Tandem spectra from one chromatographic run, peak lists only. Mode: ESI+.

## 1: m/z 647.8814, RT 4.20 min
263.1425, 999
360.1970, 866
197.1328, 210
541.3064, 208
169.1358, 202
183.1526, 180
523.2894, 180
361.1993, 147
264.1470, 143
211.1482, 132

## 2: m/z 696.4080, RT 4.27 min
360.1956, 999
263.1430, 665
361.1976, 242
500.2080, 233
129.1052, 205
264.1422, 183
195.1133, 165
126.0565, 154
692.8881, 154
120.0840, 153

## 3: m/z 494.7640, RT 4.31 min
382.1781, 999
169.1360, 901
481.2469, 680
381.2187, 581
310.1431, 565
433.2453, 557
197.1308, 556
292.1322, 552
263.1422, 539
360.1934, 407

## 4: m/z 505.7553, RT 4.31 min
120.0820, 999
429.7121, 475
429.2113, 471
407.1989, 440
287.1394, 424
502.7454, 359
358.6707, 343
503.2468, 324
407.6976, 279
359.1768, 242

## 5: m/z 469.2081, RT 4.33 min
243.0874, 999
378.1522, 886
244.0914, 281
379.1567, 125
257.1047, 96
129.1033, 58
120.0819, 45
347.1498, 41
245.0936, 41
258.1019, 39

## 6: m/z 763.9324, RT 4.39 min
360.1905, 999
263.1396, 470
707.3901, 341
707.8892, 328
183.1492, 325
211.1438, 247
361.1924, 232
708.3921, 148
763.9279, 104
126.0551, 97

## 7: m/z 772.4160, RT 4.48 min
150.0592, 999
129.1016, 920
183.1494, 848
84.0799, 754
263.1431, 634
136.0743, 605
372.1417, 544
86.0977, 541
120.0792, 511
216.0956, 511

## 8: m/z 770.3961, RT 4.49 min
129.1025, 999
136.0751, 786
150.0583, 589
693.8729, 536
715.3687, 513
263.1385, 492
116.0715, 486
86.0975, 481
671.3538, 444
200.1054, 415

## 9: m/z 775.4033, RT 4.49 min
129.1016, 999
136.0769, 889
263.1054, 854
237.0891, 837
120.0792, 793
245.0904, 786
234.1214, 773
110.0717, 759
86.0979, 720
214.1196, 683

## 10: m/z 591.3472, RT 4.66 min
278.1906, 999
233.1334, 242
279.1939, 172
205.1007, 64
117.0681, 50
120.0801, 49
159.0800, 47
105.0700, 45
129.1038, 33
155.0832, 32

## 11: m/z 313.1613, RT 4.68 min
313.1628, 999
120.0794, 161
298.0464, 125
185.1149, 124
144.0176, 100
84.0790, 93
95.0844, 91
253.1363, 87
296.2628, 83
277.9082, 81

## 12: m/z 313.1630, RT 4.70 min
313.1637, 999
130.0866, 323
269.9219, 219
185.1141, 213
149.0570, 172
144.0797, 162
225.8246, 153
228.0827, 148
233.9321, 148
130.9996, 134

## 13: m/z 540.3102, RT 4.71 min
296.1956, 999
310.1371, 916
120.0801, 876
197.1287, 833
395.2655, 634
169.1333, 591
129.1006, 548
381.2133, 535
473.2744, 532
155.1167, 494

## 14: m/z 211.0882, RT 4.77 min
169.0760, 999
193.0766, 699
211.0867, 403
167.0607, 373
166.0693, 214
115.0524, 201
194.0792, 189
185.0680, 165
153.0609, 162
209.1078, 126

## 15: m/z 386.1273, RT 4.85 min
229.1087, 999
231.1261, 562
230.1156, 401
386.1258, 374
320.1525, 230
153.0791, 213
293.0659, 183
181.0772, 180
194.0106, 154
173.0741, 152

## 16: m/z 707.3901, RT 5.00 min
200.1398, 999
155.1174, 422
129.1021, 402
120.0797, 393
375.1967, 298
644.0254, 296
141.1021, 262
183.1125, 254
416.2798, 244
171.0767, 231

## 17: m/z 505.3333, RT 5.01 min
505.3297, 999
110.0732, 150
81.0701, 129
129.1021, 127
225.0663, 125
111.0558, 124
183.1456, 123
203.0704, 119
298.1304, 114
101.0736, 105

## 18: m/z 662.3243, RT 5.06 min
343.1648, 999
331.1647, 651
494.2294, 410
344.1671, 344
329.1503, 269
164.0699, 235
496.2433, 213
180.1019, 187
508.2436, 169
166.0842, 146

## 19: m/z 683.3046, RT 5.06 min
683.3036, 999
129.1033, 415
518.2244, 342
530.2236, 260
504.2099, 256
486.2352, 245
365.1473, 232
516.2148, 230
86.0984, 205
147.0728, 198

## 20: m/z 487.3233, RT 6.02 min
487.3231, 999
121.1005, 81
322.2736, 57
257.9605, 57
390.4102, 57
407.1716, 57
389.8408, 52
129.1086, 51
363.9980, 51
209.1634, 49

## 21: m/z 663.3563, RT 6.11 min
663.3553, 999
340.1648, 37
421.1355, 29
661.3453, 29
467.2562, 23
259.1342, 20
86.1003, 19
660.9340, 19
343.1293, 19
147.0294, 19

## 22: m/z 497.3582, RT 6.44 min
497.3604, 999
152.0690, 141
225.0992, 119
104.0309, 118
149.0541, 118
421.8370, 118
177.1108, 116
220.1754, 116
168.0212, 115
199.9915, 115

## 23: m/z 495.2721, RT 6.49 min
495.2731, 999
493.3010, 61
390.7836, 55
116.0742, 51
251.2212, 51
357.1518, 49
413.2133, 49
289.1477, 48
187.0347, 47
457.2342, 47

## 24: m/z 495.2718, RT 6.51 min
495.2717, 999
493.2527, 57
438.9885, 45
159.1157, 41
105.0724, 40
335.2164, 39
261.1234, 35
124.0741, 35
198.9694, 35
405.1908, 35

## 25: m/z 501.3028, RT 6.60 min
501.3028, 999
261.1452, 375
262.1486, 65
263.1971, 43
263.1456, 34
279.1545, 17
265.2123, 16
339.2469, 15
265.1777, 14
108.0801, 14

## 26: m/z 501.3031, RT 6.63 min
501.3031, 999
261.1467, 281
263.2000, 95
189.0918, 84
262.1474, 66
239.1613, 45
313.2307, 42
98.9761, 32
314.1004, 31
463.2489, 31

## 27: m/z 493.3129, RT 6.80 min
241.0625, 999
493.3148, 826
197.0356, 580
185.0371, 346
213.0658, 330
243.0607, 299
182.0118, 256
187.0341, 200
199.0390, 199
233.1873, 183

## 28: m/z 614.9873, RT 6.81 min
580.6698, 999
614.9880, 999
581.0029, 995
573.3419, 546
581.3418, 538
612.9841, 492
613.3223, 352
612.6534, 350
136.0601, 294
89.0577, 284

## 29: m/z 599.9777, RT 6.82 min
599.9760, 999
565.9921, 696
566.3271, 439
566.6711, 313
551.3275, 283
251.0800, 225
597.9722, 201
149.0989, 199
566.9918, 184
552.3389, 163

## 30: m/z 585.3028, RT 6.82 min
585.3014, 999
551.3207, 368
551.6513, 312
583.2887, 242
251.0806, 209
207.0600, 194
552.3282, 171
551.9877, 140
451.2138, 138
583.6261, 138

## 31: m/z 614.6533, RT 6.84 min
614.6501, 999
580.6708, 629
581.0045, 327
581.3344, 324
573.8373, 305
320.2565, 240
573.3444, 236
581.6758, 218
612.6474, 161
133.0872, 157

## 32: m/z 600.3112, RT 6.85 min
600.3096, 999
566.0005, 971
566.3311, 745
566.6591, 491
551.3294, 326
598.3072, 278
407.2033, 260
597.9744, 251
551.8310, 220
251.0830, 189

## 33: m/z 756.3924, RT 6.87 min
756.3900, 999
705.9196, 332
705.4225, 251
706.4212, 108
753.8832, 106
144.0769, 102
706.9263, 63
644.0071, 52
753.3802, 52
690.3500, 52

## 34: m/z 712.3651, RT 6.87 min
712.3633, 999
661.3964, 232
661.8966, 180
662.4040, 86
683.7278, 84
709.8557, 74
177.1139, 64
709.3611, 60
710.3571, 56
669.4006, 54

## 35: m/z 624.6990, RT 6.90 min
622.0297, 999
624.6951, 627
623.0300, 221
540.0074, 153
477.9906, 85
133.0859, 82
622.6924, 61
558.0125, 57
393.9704, 53
413.9776, 50

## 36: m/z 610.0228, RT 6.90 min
610.0220, 999
133.0843, 84
608.3519, 84
121.0649, 66
177.1128, 64
407.2038, 63
451.2322, 62
608.0158, 61
247.2062, 60
124.0812, 54

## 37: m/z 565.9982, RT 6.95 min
565.9961, 999
564.3242, 186
563.9911, 165
451.2313, 100
121.0642, 78
133.0857, 71
177.1109, 70
144.0780, 68
247.2041, 63
89.0609, 54

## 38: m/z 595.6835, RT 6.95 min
595.6807, 999
593.3477, 119
593.6683, 109
551.3122, 86
89.0592, 84
551.6542, 65
451.2348, 60
121.0654, 55
177.1144, 51
363.1772, 49

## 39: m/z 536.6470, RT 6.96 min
536.6465, 999
534.9735, 237
121.0649, 145
534.6393, 123
451.2298, 92
407.2076, 84
133.0857, 80
247.2040, 69
477.2616, 62
102.0672, 59

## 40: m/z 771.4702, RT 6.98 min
771.4695, 999
133.0869, 61
247.2100, 36
291.2355, 31
177.1137, 27
705.9258, 25
705.4258, 20
146.0948, 19
121.0648, 19
769.4711, 19

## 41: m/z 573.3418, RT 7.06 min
573.3414, 999
301.1413, 168
297.2386, 87
144.0721, 67
295.2227, 65
571.0078, 56
147.0793, 53
407.1908, 53
149.0279, 52
570.3140, 51

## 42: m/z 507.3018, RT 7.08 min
375.1914, 999
189.0453, 893
505.3160, 868
287.1439, 836
504.3027, 827
171.0648, 811
381.1860, 754
243.1200, 745
250.9122, 745
264.0534, 704

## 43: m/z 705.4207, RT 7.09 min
705.4169, 999
639.4034, 95
177.1126, 93
291.2307, 90
133.0835, 87
146.0979, 79
361.1987, 63
702.4031, 63
375.1991, 61
273.2194, 51

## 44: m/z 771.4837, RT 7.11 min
771.4832, 999
133.0868, 12
734.4485, 11
358.2324, 11
247.2071, 9
121.0698, 8
103.0537, 8
115.0760, 8
523.2635, 7
541.2872, 7

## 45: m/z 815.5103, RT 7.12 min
815.5102, 999
89.0582, 26
561.2302, 19
778.4736, 18
383.3056, 16
752.4196, 16
778.9802, 16
272.2664, 14
451.3103, 14
610.4613, 14

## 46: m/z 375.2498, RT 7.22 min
375.2492, 999
289.1726, 108
249.1095, 83
235.0917, 64
373.2225, 64
337.2113, 64
173.0965, 61
91.0542, 58
118.0486, 58
310.1388, 58

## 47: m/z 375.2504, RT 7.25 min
375.2499, 999
249.1071, 143
289.1727, 127
218.0624, 86
159.1066, 84
254.0807, 80
97.9995, 79
151.1485, 79
373.2364, 79
339.2152, 77

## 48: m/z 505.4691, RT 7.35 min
264.2289, 999
265.2317, 194
263.1963, 84
239.0463, 77
461.2771, 77
253.0078, 73
279.1622, 72
128.0425, 71
164.9151, 67
321.0083, 67

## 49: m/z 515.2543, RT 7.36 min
515.2534, 999
331.2245, 139
341.3026, 57
332.2254, 51
277.2130, 29
173.0143, 25
155.0068, 21
317.2087, 20
321.2360, 19
331.3117, 18

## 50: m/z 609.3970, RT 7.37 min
609.3966, 999
606.4252, 49
301.1351, 39
293.2083, 29
262.1023, 27
172.0740, 26
380.9746, 25
365.1903, 24
260.1692, 24
246.1064, 23

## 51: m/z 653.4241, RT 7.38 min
653.4225, 999
651.4677, 49
650.4562, 42
517.2610, 41
174.0630, 38
194.1148, 38
321.2389, 38
543.1321, 37
139.0794, 36
651.1334, 36

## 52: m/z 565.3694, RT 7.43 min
565.3698, 999
297.2415, 150
301.1416, 79
321.2441, 67
171.0620, 52
226.1563, 43
291.2304, 42
302.1494, 40
199.0915, 35
332.8477, 31

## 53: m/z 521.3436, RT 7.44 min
521.3443, 999
269.0161, 112
142.0562, 46
271.0157, 35
519.3599, 32
259.1084, 30
171.0629, 28
501.3043, 28
435.2454, 28
243.1203, 26

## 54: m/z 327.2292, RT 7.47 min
327.2278, 999
102.0544, 267
149.0976, 232
124.0882, 203
241.0327, 180
147.0921, 168
209.1116, 166
109.0947, 161
218.0183, 157
285.1759, 143

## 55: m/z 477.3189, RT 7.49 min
477.3179, 999
191.1053, 124
227.0645, 93
215.0900, 69
291.2201, 63
111.0578, 61
371.2437, 56
188.9999, 55
422.0980, 55
239.0922, 54

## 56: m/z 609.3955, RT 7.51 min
609.3952, 999
311.2578, 111
322.2690, 61
313.2094, 56
302.1388, 54
323.2791, 53
321.0007, 51
312.2554, 47
358.8845, 44
387.8454, 41

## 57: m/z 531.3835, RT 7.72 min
531.3867, 999
91.0580, 54
303.2010, 47
190.1277, 46
131.0882, 44
259.1378, 42
278.2351, 42
386.2677, 42
474.2743, 40
139.0348, 40

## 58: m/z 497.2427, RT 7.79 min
497.2425, 999
495.3228, 72
85.1053, 42
238.2786, 40
313.2056, 40
247.0169, 37
321.2435, 37
481.7980, 37
360.8524, 36
454.2683, 36

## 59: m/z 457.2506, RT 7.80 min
225.0683, 999
227.0640, 336
190.0966, 300
400.2887, 103
189.0894, 95
226.0741, 92
361.2200, 89
401.3747, 83
315.2502, 82
171.0413, 81

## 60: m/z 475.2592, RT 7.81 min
225.0684, 999
227.0643, 338
226.0722, 195
190.0991, 120
169.0423, 92
228.0671, 60
233.1898, 60
197.0726, 54
161.0943, 32
173.1333, 32

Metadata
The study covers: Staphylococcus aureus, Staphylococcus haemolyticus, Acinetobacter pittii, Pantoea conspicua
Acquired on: maXis
Sample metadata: material: bacterial isolate extract; method: C18 reversed phase, positive mode, maXis Impact; extract: 50% methanol
Data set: Metabolome vs Metagenome Project
